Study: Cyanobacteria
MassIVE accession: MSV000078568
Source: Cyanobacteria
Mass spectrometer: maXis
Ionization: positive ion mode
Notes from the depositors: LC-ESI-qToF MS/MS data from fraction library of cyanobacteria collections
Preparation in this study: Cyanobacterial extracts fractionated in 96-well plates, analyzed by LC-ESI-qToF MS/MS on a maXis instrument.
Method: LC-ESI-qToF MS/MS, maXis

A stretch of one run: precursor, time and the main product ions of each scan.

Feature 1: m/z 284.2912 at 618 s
STRONG (over 10%): [284.2939]
WEAK (up to 10%): [123.0391; 149.1298; 192.8805; 219.9901; 257.1700; 261.0370; 261.8920; 263.8906; 266.2841]

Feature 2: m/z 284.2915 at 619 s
STRONG (over 10%): [284.2940]
WEAK (up to 10%): [95.0861; 184.9966; 207.1299; 216.9222; 218.9334; 243.8868; 244.0109; 245.8759; 257.9945; 265.2508; 266.2956; 268.2885; 269.1647]

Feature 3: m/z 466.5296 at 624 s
STRONG (over 10%): [466.5322]
WEAK (up to 10%): [116.0524; 128.9573; 159.9687; 213.0179; 226.9485; 227.1237; 228.2740; 238.7482; 242.2866; 243.2873; 270.3131; 271.3245; 362.2744; 400.8013; 437.6904]

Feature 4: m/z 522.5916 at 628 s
STRONG (over 10%): [522.5952]
WEAK (up to 10%): [184.8874; 226.9706; 252.8732; 257.2502; 270.3093; 320.8642; 325.8480; 367.1660; 388.8469; 389.8825; 455.8548; 471.0655; 481.2981; 519.3450; 520.0773; 520.2997; 520.5796]

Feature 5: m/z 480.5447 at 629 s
STRONG (over 10%): [480.5490]
WEAK (up to 10%): [226.9534; 227.0973; 228.2659; 242.2893; 381.2976; 413.2687; 417.0580; 441.3097; 442.3006; 466.6540]

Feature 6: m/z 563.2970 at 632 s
STRONG (over 10%): [226.9491; 362.9236; 430.9107; 507.2740; 519.2480; 535.2628; 535.3029; 563.2969]
WEAK (up to 10%): [135.0513; 158.9624; 160.9648; 226.8151; 330.1997; 430.9794; 461.2410; 517.2640; 536.3136; 561.3896]

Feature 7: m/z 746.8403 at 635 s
STRONG (over 10%): [226.9475; 693.3369; 709.3793; 710.3817; 711.3685]
WEAK (up to 10%): [158.9642; 251.0849; 362.9372; 402.8436; 405.9295; 430.9126; 441.2950; 473.8256; 566.9032; 608.8965; 610.9463; 710.0822; 744.4427]

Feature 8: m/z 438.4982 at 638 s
STRONG (over 10%): [438.5020]
WEAK (up to 10%): [135.0555; 143.0987; 170.9762; 172.1180; 200.9548; 214.2422; 226.2603; 233.1195; 270.3147; 301.1848; 301.2316; 368.3604; 371.1625; 373.1624; 426.9013]

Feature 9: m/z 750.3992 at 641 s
STRONG (over 10%): [158.9631; 226.9542; 302.2170; 498.8940; 694.3506; 709.3790; 710.3776; 711.3843; 712.3791; 713.3876; 746.8422; 747.8388; 748.4718]
WEAK (up to 10%): [239.9333; 456.8580; 498.9312; 541.7589; 734.5214]

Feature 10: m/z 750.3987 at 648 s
STRONG (over 10%): [226.9547; 369.2939; 693.3414; 709.3774; 710.3857; 711.3841; 712.3878; 746.8441; 747.8521]
WEAK (up to 10%): [386.8512; 446.8574; 447.8949; 487.2029; 570.8681; 696.3453; 709.2933; 711.1764; 748.5660]

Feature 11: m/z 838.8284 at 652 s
STRONG (over 10%): [158.9635; 186.0458; 226.9497; 294.9400; 353.8305; 362.9243; 430.9110; 437.1782; 498.8990; 566.8835; 634.8727; 700.7049; 702.8668; 703.8781; 770.8369]
WEAK (up to 10%): [367.0365; 563.8085; 679.8096]

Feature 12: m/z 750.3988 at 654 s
STRONG (over 10%): [158.9629; 227.0940; 322.8735; 381.3046; 494.5663; 521.2319; 693.3425; 703.6701; 709.3820; 710.3821; 711.3759; 712.3844; 746.8439; 747.5375; 747.8534; 748.8625]
WEAK (up to 10%): [382.8375; 422.2887]

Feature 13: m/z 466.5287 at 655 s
STRONG (over 10%): [226.9503; 362.9310; 466.5353]
WEAK (up to 10%): [158.9646; 159.9641; 185.8863; 228.9488; 250.8588; 252.8709; 270.3196; 333.2380; 340.0377; 353.2709; 396.3123; 448.8000; 450.5221; 456.8345; 464.3024]

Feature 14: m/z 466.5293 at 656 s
STRONG (over 10%): [466.5346]
WEAK (up to 10%): [134.0932; 158.9593; 182.9615; 184.8942; 226.9549; 242.2767; 267.1154; 294.8759; 307.8634; 353.2692; 362.9329; 367.2128; 422.1566; 427.2649; 443.3810; 464.3391; 464.5071]

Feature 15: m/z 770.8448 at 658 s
STRONG (over 10%): [137.8882; 158.9630; 226.9507; 362.9270; 430.9107; 431.9136; 498.9037; 566.8893; 634.8757; 702.8633]
WEAK (up to 10%): [243.9435; 363.9404; 365.9328; 388.8433; 422.8787; 500.9073; 635.8884; 701.7245]

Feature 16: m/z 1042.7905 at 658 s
STRONG (over 10%): [226.9512; 294.9408; 362.9240; 411.1126; 430.9129; 431.9200; 446.3285; 495.5959; 498.9128; 703.7454; 770.8954; 838.8464; 906.8358; 941.3036; 974.8411]
WEAK (up to 10%): [625.5280; 907.8408; 985.2842]

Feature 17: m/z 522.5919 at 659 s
STRONG (over 10%): [522.5968]
WEAK (up to 10%): [132.9869; 184.8867; 226.9485; 235.1365; 268.3023; 270.3157; 271.3206; 320.8676; 388.8495; 390.9691; 456.8439; 477.8387; 488.8304; 492.1408; 519.3573; 519.4344; 520.5817]

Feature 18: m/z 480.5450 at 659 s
STRONG (over 10%): [441.2979; 480.5507]
WEAK (up to 10%): [184.8834; 242.2922; 270.3194; 350.3432; 391.1620; 441.3632; 442.2945; 448.8123; 478.4610; 478.5481]

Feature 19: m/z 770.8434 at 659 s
STRONG (over 10%): [158.9643; 226.9507; 227.9624; 228.9727; 277.1908; 294.9361; 362.9283; 430.9169; 432.9198; 442.2962; 498.9034; 499.9001; 534.8800; 566.8849; 567.8947; 634.8752; 665.4251]
WEAK (up to 10%): [632.3807]

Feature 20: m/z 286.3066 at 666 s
STRONG (over 10%): [218.9258; 235.9023; 286.3092]
WEAK (up to 10%): [220.9862; 232.2755; 243.1441; 259.0344; 261.8900; 284.3025; 284.3279]

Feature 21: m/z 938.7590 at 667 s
STRONG (over 10%): [158.9608; 226.9509; 252.8761; 362.9278; 381.2957; 430.9094; 441.2923; 566.8878; 613.2352; 634.8885; 702.8618; 782.2899; 870.7740; 872.8544]
WEAK (up to 10%): [372.8011; 438.4978; 522.5862; 614.2415]

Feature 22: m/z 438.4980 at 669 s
STRONG (over 10%): [438.5040]
WEAK (up to 10%): [107.9654; 167.0083; 184.8866; 214.2507; 226.9508; 242.2804; 253.8852; 265.1614; 268.3048; 303.1711; 371.1608; 397.1732; 432.4200]

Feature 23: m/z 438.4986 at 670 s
STRONG (over 10%): [438.5042]
WEAK (up to 10%): [153.0549; 202.9556; 214.2618; 216.9160; 226.9476; 243.2896; 243.9374; 271.1156; 301.1825; 306.9008; 321.8593; 338.3407; 341.8865; 362.3703; 371.1552; 372.1539; 435.2220]

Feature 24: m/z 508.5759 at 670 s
STRONG (over 10%): [508.5818]
WEAK (up to 10%): [111.1191; 172.9032; 242.2834; 242.9220; 270.3091; 271.3188; 284.3308; 301.1676; 306.8976; 308.9055; 334.8024; 441.3008; 443.3230; 452.5356; 472.7755; 505.8351; 506.5676]

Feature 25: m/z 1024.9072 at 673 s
STRONG (over 10%): [226.9524; 430.9044; 494.5662; 495.5677]
WEAK (up to 10%): [352.8245; 362.9380; 462.8557; 496.6852; 526.7901; 545.9979; 548.7080; 634.8795; 646.8313; 707.4709; 719.8625; 740.8153; 768.1219; 854.5655]

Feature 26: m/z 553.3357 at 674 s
STRONG (over 10%): [497.2798; 498.2832; 550.6248]
WEAK (up to 10%): [119.0848; 135.0795; 175.1472; 226.9537; 336.2417; 360.2740; 406.3203; 441.2148; 460.3723; 472.3682; 473.3746; 499.2831; 551.4449; 551.5932; 553.3416]

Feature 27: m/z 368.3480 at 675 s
STRONG (over 10%): [252.8772; 282.3138; 283.3176; 301.1716; 326.3435; 327.3439; 368.3528]
WEAK (up to 10%): [184.8936; 235.1275; 283.3465; 308.3283; 308.3667; 310.3306; 366.1383]

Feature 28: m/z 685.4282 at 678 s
STRONG (over 10%): [226.9490; 227.9527; 362.9218; 406.8574; 430.9170; 492.8650; 683.4173; 685.4338]
WEAK (up to 10%): [158.9624; 186.0326; 284.9802; 320.8737; 347.1836; 353.2713; 396.8747; 532.0710; 619.5131; 650.4106]

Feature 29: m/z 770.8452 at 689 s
STRONG (over 10%): [158.9641; 226.9516; 226.9842; 362.9255; 414.9890; 430.9134; 498.8984; 566.8937; 634.8830; 635.8807; 702.8691; 767.5059]
WEAK (up to 10%): [172.1142; 200.9479; 358.0197; 488.8192; 639.7523; 681.8032]

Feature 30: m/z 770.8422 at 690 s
STRONG (over 10%): [158.9644; 226.9520; 362.9281; 430.9139; 498.9059; 566.8887; 634.8757]
WEAK (up to 10%): [157.0977; 218.9186; 227.9596; 431.0681; 498.9779; 499.8972; 567.8989; 634.9231; 635.8748; 636.8972; 770.8489]

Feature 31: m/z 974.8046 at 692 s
STRONG (over 10%): [158.9623; 226.9515; 294.9359; 362.9273; 430.9114; 566.8936; 702.8601; 838.8314]
WEAK (up to 10%): [242.9269; 431.9110; 494.5618; 549.2758; 634.8808; 703.8688; 737.2048; 770.8616; 888.8094; 906.8237]

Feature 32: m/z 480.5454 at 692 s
STRONG (over 10%): [480.5496]
WEAK (up to 10%): [159.9659; 184.8936; 226.9494; 238.2464; 257.1064; 270.3217; 280.2981; 283.2817; 283.7710; 319.7508; 338.3499; 382.4043; 397.1471; 447.0796; 460.1140; 477.4977; 478.2199]

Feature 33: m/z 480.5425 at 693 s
STRONG (over 10%): [480.5475]
WEAK (up to 10%): [162.9350; 204.9699; 228.2707; 240.2788; 282.2710; 282.3178; 320.8664; 352.3343; 367.0781; 369.1899; 442.2950; 459.0858; 478.4813]

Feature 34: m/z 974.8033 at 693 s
STRONG (over 10%): [158.9615; 226.9502; 227.9533; 362.9243; 430.9061; 438.5011; 494.5596; 625.2316; 634.8740; 702.8713; 770.8546; 838.8297; 911.5853]
WEAK (up to 10%): [327.2362; 704.8569; 840.8277; 905.9153; 909.7955]

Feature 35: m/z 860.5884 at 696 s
STRONG (over 10%): [378.1900; 505.2870; 632.3891; 633.3922; 634.3954; 860.5940]
WEAK (up to 10%): [226.9506; 236.0883; 250.1409; 251.1413; 260.1248; 268.1570; 278.1356; 318.8664; 377.2389; 395.2509; 519.3334; 635.3995]

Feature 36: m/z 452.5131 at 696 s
STRONG (over 10%): [381.2929; 382.3040; 452.5153]
WEAK (up to 10%): [158.9737; 180.9881; 188.9843; 190.9760; 200.1945; 227.9649; 261.0607; 315.9375; 362.9346; 381.2234; 449.2131]

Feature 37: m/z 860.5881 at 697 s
STRONG (over 10%): [632.3876; 633.3917; 634.3900; 860.5950]
WEAK (up to 10%): [226.9489; 234.1409; 260.1273; 261.1276; 278.1364; 362.9300; 363.1873; 378.1871; 395.2509; 396.2602; 490.2933; 494.5710; 505.2918; 506.2830]

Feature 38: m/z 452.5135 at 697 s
STRONG (over 10%): [452.5170]
WEAK (up to 10%): [178.9851; 179.9877; 187.0343; 242.2856; 259.0284; 296.3228; 381.2982; 382.3971; 383.0084; 413.2682; 449.2669]

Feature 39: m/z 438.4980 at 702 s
STRONG (over 10%): [438.5034]
WEAK (up to 10%): [167.0071; 187.2293; 188.1636; 224.9478; 226.9673; 242.2805; 263.1476; 271.2714; 301.1693; 307.2757; 330.9911; 373.2468; 435.3109; 435.7678; 436.3853]

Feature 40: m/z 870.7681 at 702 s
STRONG (over 10%): [158.9616; 226.9510; 362.9279; 430.9127; 566.8885; 602.3911; 634.8610]
WEAK (up to 10%): [125.1633; 348.1806; 352.8385; 399.0053; 405.1995; 452.5160; 498.8924; 532.1287; 646.4068; 782.7461; 838.8335]

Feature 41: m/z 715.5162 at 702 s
STRONG (over 10%): [182.1522; 226.9503; 362.9247; 405.2767; 430.9325; 498.8911; 715.5196]
WEAK (up to 10%): [119.0930; 122.0939; 179.1178; 262.9087; 313.3306; 361.1720; 388.8513; 443.9158; 446.8957; 463.1071; 648.5618]

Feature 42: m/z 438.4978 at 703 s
STRONG (over 10%): [438.5019]
WEAK (up to 10%): [182.1834; 186.2083; 214.2533; 226.9491; 242.2787; 253.0024; 263.1151; 301.1747; 311.3500; 315.1504; 320.8547; 337.2557; 372.1723; 406.2135; 410.0011; 435.2026]

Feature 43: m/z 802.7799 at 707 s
STRONG (over 10%): [158.9617; 226.9513; 362.9256; 430.9108; 498.9027; 566.8828; 634.8741]
WEAK (up to 10%): [227.0759; 281.1891; 294.9439; 301.2116; 363.9221; 433.8060; 434.8886; 437.1454; 543.3641; 603.2333; 737.5037]

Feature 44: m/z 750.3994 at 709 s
STRONG (over 10%): [226.9515; 709.3783; 710.3801; 711.3783; 712.3828; 746.8427; 747.8433]
WEAK (up to 10%): [90.9781; 158.9618; 334.2332; 362.9231; 430.9159; 494.5637; 693.3333; 694.3210; 695.3665; 702.8666; 713.3779]

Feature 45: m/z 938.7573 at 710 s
STRONG (over 10%): [158.9645; 226.9492; 362.9224; 430.9107; 566.8886; 634.8719; 770.8593; 884.7841]
WEAK (up to 10%): [385.2192; 408.4229; 498.9018; 504.8387; 520.5895; 634.8212; 702.8615; 771.8364; 802.7653; 843.7691]

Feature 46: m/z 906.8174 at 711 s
STRONG (over 10%): [158.9633; 226.9509; 362.9241; 430.9070; 494.5659; 566.8801; 634.8693; 635.8696; 702.8542; 770.8503; 771.8567]
WEAK (up to 10%): [159.9681; 227.9492; 295.0930; 498.8996; 703.8847; 772.8734; 838.8370]

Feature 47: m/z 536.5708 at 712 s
STRONG (over 10%): [284.2944; 536.5712]
WEAK (up to 10%): [148.9353; 226.9481; 227.9516; 231.0845; 282.3138; 320.1347; 327.3471; 362.9287; 366.8904; 404.9345; 430.9113; 465.7615; 492.5392; 533.3378; 533.4630; 533.8372]

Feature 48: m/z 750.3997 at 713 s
STRONG (over 10%): [709.3784; 710.3811; 711.3784; 712.3796]
WEAK (up to 10%): [158.9605; 226.9514; 362.9220; 430.9098; 494.5587; 693.3459; 694.3484; 695.3439; 696.3494; 709.0599; 713.3801; 746.8429; 747.8494; 750.4017]

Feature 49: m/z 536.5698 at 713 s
STRONG (over 10%): [284.2931; 492.5550; 536.5764]
WEAK (up to 10%): [226.9525; 259.2105; 269.2428; 286.3024; 287.2686; 320.7944; 336.8285; 336.9344; 430.9326; 431.2426; 449.2112; 475.3600; 503.4135; 520.5943; 533.3429]

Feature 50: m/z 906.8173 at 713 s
STRONG (over 10%): [158.9622; 226.9496; 362.9244; 430.9099; 566.8904; 634.8698; 702.8577; 770.8497]
WEAK (up to 10%): [226.7485; 228.9489; 294.9399; 498.9023; 507.5796; 508.5801; 704.8511; 771.8416; 828.7589; 839.8601]

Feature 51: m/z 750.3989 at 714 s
STRONG (over 10%): [709.3800; 710.3849; 711.3783; 712.3824]
WEAK (up to 10%): [158.9606; 226.9505; 430.9113; 653.3274; 654.3253; 693.3447; 694.3543; 695.3493; 696.3585; 709.1040; 709.3000; 713.3862; 746.8472; 750.4033]

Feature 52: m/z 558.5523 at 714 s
STRONG (over 10%): [226.9493; 420.8871; 558.5566]
WEAK (up to 10%): [158.9610; 216.9227; 241.0822; 294.9338; 308.8139; 352.9015; 362.9170; 429.9884; 432.9362; 446.3824; 541.8160; 544.5111; 555.3583; 555.8318; 556.5674]

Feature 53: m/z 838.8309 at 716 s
STRONG (over 10%): [158.9634; 226.9513; 362.9262; 430.9149; 498.8995; 566.8882; 567.9034; 634.8819; 702.8634; 704.8647]
WEAK (up to 10%): [227.9533; 252.8677; 294.9409; 430.9965; 431.9203; 434.8894; 500.9269; 770.8487]

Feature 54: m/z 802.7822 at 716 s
STRONG (over 10%): [137.1127; 158.9647; 184.8970; 226.9513; 362.9267; 430.9152; 498.9005; 566.8896; 634.8757; 702.8843]
WEAK (up to 10%): [228.9547; 294.9394; 324.8834; 363.9174; 494.5622; 500.0542; 522.5785; 769.5417]

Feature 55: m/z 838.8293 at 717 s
STRONG (over 10%): [158.9619; 226.9504; 227.9521; 294.9388; 362.9290; 430.9136; 498.9030; 566.8900; 634.8755; 702.8596; 770.8522]
WEAK (up to 10%): [210.9607; 364.9316; 432.9197; 503.1608; 567.8847; 702.9190; 704.4521]

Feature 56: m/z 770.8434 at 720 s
STRONG (over 10%): [158.9630; 226.9516; 227.9558; 235.1316; 346.1614; 362.9258; 417.0158; 430.9119; 473.0766; 498.9023; 566.8876; 634.8737]
WEAK (up to 10%): [147.1206; 200.9511; 294.9445; 430.9628; 474.0744; 702.8664]

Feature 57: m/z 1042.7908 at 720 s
STRONG (over 10%): [158.9636; 163.1492; 226.9507; 294.9404; 295.9402; 362.9276; 363.9238; 388.8592; 430.9113; 494.5798; 498.8993; 634.8909; 685.4285; 770.8537; 906.8298; 965.2267]
WEAK (up to 10%): [466.9597; 1009.2859]

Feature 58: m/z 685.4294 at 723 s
STRONG (over 10%): [685.4355]
WEAK (up to 10%): [109.1013; 134.9843; 226.9525; 285.1023; 288.8809; 319.2466; 379.9107; 399.3845; 427.3017; 430.9119; 431.9759; 489.0501; 496.3086; 498.9034; 617.8744; 654.4471; 683.6269]

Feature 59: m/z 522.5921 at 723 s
STRONG (over 10%): [522.5958]
WEAK (up to 10%): [144.9886; 182.8914; 226.9548; 228.2322; 242.2830; 268.3002; 270.3143; 271.3177; 272.3224; 277.1551; 310.3162; 388.8484; 411.9760; 479.0661; 519.5762; 520.5446; 520.5794]

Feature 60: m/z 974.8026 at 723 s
STRONG (over 10%): [158.9602; 226.9528; 362.9275; 430.9146; 498.9031; 702.8657; 770.8464]
WEAK (up to 10%): [208.9879; 294.9442; 310.3057; 431.9274; 495.5994; 562.1849; 634.8677; 634.9205; 635.8909; 838.8327; 906.8366]

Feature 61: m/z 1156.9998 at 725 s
STRONG (over 10%): [226.9513; 494.5656; 495.5673; 498.9036; 1157.0076]
WEAK (up to 10%): [216.9227; 228.9635; 239.0993; 242.9281; 362.9266; 444.8741; 494.1714; 494.7034; 496.5716; 497.5835; 500.5167; 790.8225; 1134.7051]

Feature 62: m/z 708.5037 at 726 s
STRONG (over 10%): [226.9493; 439.2010; 440.2099; 495.2661; 496.2732; 551.3317; 552.3286; 608.3978; 663.4534; 664.4547; 665.4573; 706.4402]
WEAK (up to 10%): [361.1228; 383.1467; 497.2737; 607.3982; 688.4768; 705.4442]

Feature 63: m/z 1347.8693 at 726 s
STRONG (over 10%): [685.4353; 686.4370; 687.4399]
WEAK (up to 10%): [226.9466; 294.9346; 362.9256; 430.9207; 433.2769; 651.0773; 686.0126; 687.6556; 703.4574; 726.4569; 808.8417; 929.4404; 943.8647; 1055.8146; 1246.7294]

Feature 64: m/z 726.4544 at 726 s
STRONG (over 10%): [685.4379; 686.4412; 687.4427]
WEAK (up to 10%): [688.4478]

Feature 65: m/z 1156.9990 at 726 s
STRONG (over 10%): [226.9482; 494.5661; 495.5680; 496.5736; 1157.0007]
WEAK (up to 10%): [126.0184; 227.9533; 368.4541; 393.2554; 430.9172; 478.5011; 492.5525; 496.4474; 497.5693; 498.8975; 685.4254; 906.8249; 1125.7681]

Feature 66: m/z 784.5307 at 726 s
STRONG (over 10%): [118.1231; 122.0960; 123.0928; 124.0854; 125.0884; 226.9543; 685.4350; 686.4390]
WEAK (up to 10%): [107.0727; 122.0726; 126.1256; 362.9178; 430.9113; 442.1255; 607.3779; 781.5292; 782.5446; 782.6617]

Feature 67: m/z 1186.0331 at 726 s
STRONG (over 10%): [226.9501; 522.5988; 523.5982; 524.6024; 685.4309; 1186.0441]
WEAK (up to 10%): [159.9668; 336.9255; 430.9434; 453.8958; 517.5229; 522.8432; 566.8818; 635.9055; 760.8053; 855.7964; 1009.3079; 1138.7139]

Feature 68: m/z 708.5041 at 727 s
STRONG (over 10%): [439.1993; 495.2640; 496.2694; 551.3264; 552.3345; 607.3885; 663.4517; 664.4551; 665.4584; 708.5091]
WEAK (up to 10%): [226.9507; 345.1590; 383.1360; 440.2021; 608.3866; 685.4335; 705.4207; 706.4414]

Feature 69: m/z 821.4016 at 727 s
STRONG (over 10%): [161.1069; 226.9515; 456.8324; 685.4328; 686.4365; 687.4365; 821.4032]
WEAK (up to 10%): [163.0874; 164.1235; 174.9418; 232.8978; 301.9022; 489.3436; 531.0046; 567.9101; 688.4244; 703.4622; 819.6281]

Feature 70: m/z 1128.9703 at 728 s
STRONG (over 10%): [226.9528; 466.5345; 467.5377; 468.5383; 1128.9738]
WEAK (up to 10%): [273.0808; 362.9283; 388.8454; 409.1436; 430.9054; 463.4586; 464.4017; 469.5440; 478.2068; 552.3727; 627.0990; 685.4282; 1125.4546]

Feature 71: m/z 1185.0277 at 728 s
STRONG (over 10%): [522.5934; 523.5977; 524.6000]
WEAK (up to 10%): [158.9623; 174.9365; 226.9509; 265.9627; 285.0061; 362.9201; 404.9077; 438.7813; 686.4316; 694.9940; 854.8254; 946.6989; 1025.8160; 1141.2544; 1185.0417]

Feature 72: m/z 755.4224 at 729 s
STRONG (over 10%): [226.9495; 685.4325; 686.4373; 710.3817; 711.3749; 712.3774; 713.3770; 753.4291]
WEAK (up to 10%): [362.9164; 430.9084; 488.8766; 498.8907; 619.5800; 687.4371; 688.4336; 695.3389; 696.3425; 715.3812]

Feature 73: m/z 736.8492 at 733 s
STRONG (over 10%): [158.9624; 226.9517; 362.9280; 381.3088; 430.9119; 498.9031; 566.8912; 702.8613; 733.4562]
WEAK (up to 10%): [153.8856; 256.2017; 271.3086; 277.1689; 523.6116; 528.8577; 567.8882; 638.9041; 666.8305]

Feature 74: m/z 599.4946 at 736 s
STRONG (over 10%): [90.9782; 133.0788; 158.9596; 226.9519; 227.9525; 283.2656; 360.2487; 362.9240; 430.9130; 431.9163; 502.4954; 503.5066; 522.8734; 558.5517; 587.8992; 599.5032]
WEAK (up to 10%): [254.2759; 368.1283]
